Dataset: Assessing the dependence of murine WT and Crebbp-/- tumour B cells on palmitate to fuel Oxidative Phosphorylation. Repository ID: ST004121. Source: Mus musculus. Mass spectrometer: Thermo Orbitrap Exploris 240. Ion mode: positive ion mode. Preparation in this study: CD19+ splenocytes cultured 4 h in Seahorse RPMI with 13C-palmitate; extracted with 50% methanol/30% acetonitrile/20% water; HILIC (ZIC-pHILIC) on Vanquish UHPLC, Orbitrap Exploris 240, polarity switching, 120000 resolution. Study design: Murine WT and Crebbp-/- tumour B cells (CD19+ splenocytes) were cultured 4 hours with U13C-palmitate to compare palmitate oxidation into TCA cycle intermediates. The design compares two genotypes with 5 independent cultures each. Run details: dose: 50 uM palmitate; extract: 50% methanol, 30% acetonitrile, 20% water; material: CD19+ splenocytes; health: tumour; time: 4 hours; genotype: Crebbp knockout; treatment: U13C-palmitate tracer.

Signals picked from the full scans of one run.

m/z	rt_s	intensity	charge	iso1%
72.704	75	1.9e6	-	-
774.544	75	1.9e6	1	56
548.301	76	1.4e7	1	34
531.274	76	6.8e6	1	34
764.523	76	5.3e6	1	51
391.284	76	3.9e6	1	27
790.538	76	3.5e6	1	52
740.523	76	3.5e6	1	41
768.556	76	3.3e6	1	57
766.540	76	3.2e6	1	48
752.560	76	2.3e6	1	53
742.540	76	1.7e6	1	53
724.528	76	1.6e6	1	49
84.397	76	1.6e6	-	-
81.395	76	1.6e6	-	-
480.157	76	1.5e6	1	32
84.621	76	1.4e6	-	-
716.523	76	1.3e6	1	61
463.131	76	1.3e6	1	39
610.185	76	1.3e6	1	51
808.586	77	3.4e7	1	52
798.624	77	1.4e7	-	-
807.573	77	1.1e7	-	-
818.606	77	8.0e6	1	47
834.602	77	7.6e6	1	48
832.586	77	7.0e6	1	50
822.622	77	4.3e6	1	36
384.772	77	2.9e6	2	62
830.570	77	2.3e6	1	48
89.843	77	1.6e6	-	-
256.850	77	2.8e6	3	43
792.591	78	6.9e6	1	48
824.639	78	4.5e6	1	37
87.064	78	1.4e6	-	-
389.112	78	1.2e6	1	22
782.570	79	5.8e7	1	49
784.586	79	4.5e7	1	47
810.602	79	2.3e7	-	-
806.570	79	2.1e7	-	-
768.591	79	8.3e6	1	49
780.555	79	4.8e6	1	56
770.607	79	4.3e6	-	-
730.539	79	4.2e6	1	44
799.626	79	4.1e6	-	-
836.617	79	3.9e6	1	50
757.558	79	3.7e6	-	-
826.655	79	3.4e6	1	46
797.623	79	3.1e6	-	-
777.643	79	3.0e6	1	57
86.952	79	2.9e6	-	-
87.176	79	2.3e6	-	-
749.611	79	2.0e6	-	-
775.629	79	1.9e6	-	-
744.557	79	1.7e6	1	48
704.523	79	1.6e6	-	-
804.554	79	1.5e6	-	-
355.284	80	1.4e6	-	-
390.322	81	1.9e6	1	27
792.693	81	1.5e6	1	37
719.629	81	1.2e6	-	-
760.586	82	8.6e7	1	46
758.570	82	8.3e7	1	48
732.554	82	3.8e7	1	47
786.602	82	3.2e7	1	49
746.607	82	1.9e7	1	45
794.607	82	1.3e7	1	55
811.605	82	1.1e7	1	40
776.640	82	1.0e7	-	-
734.571	82	7.7e6	1	55
744.591	82	7.6e6	1	43
756.555	82	7.6e6	-	-
774.623	82	7.3e6	-	-
706.539	82	6.0e6	1	46
764.662	82	4.5e6	-	-
742.637	82	4.4e6	1	60
766.677	82	4.2e6	1	12
84.510	82	4.2e6	-	-
84.286	82	4.1e6	-	-
718.575	82	3.8e6	1	46
800.640	82	3.3e6	1	37
772.623	82	2.9e6	1	77
771.610	82	2.3e6	-	-
84.621	82	2.0e6	1	11
84.397	82	2.0e6	-	-
81.395	82	1.9e6	-	-
422.348	82	1.8e6	1	33
87.400	82	1.6e6	-	-
811.669	82	1.5e6	-	-
736.640	82	1.3e6	-	-
415.212	83	1.2e8	1	27
432.238	83	9.2e7	1	26
703.575	83	8.2e6	1	49
750.624	83	4.1e6	-	-
281.138	83	4.1e6	1	16
202.078	83	3.6e6	-	-
387.193	83	1.5e6	-	-
735.683	83	1.3e6	-	-
450.379	83	1.2e6	1	25
243.183	84	1.3e6	-	-
713.609	85	4.5e6	-	-
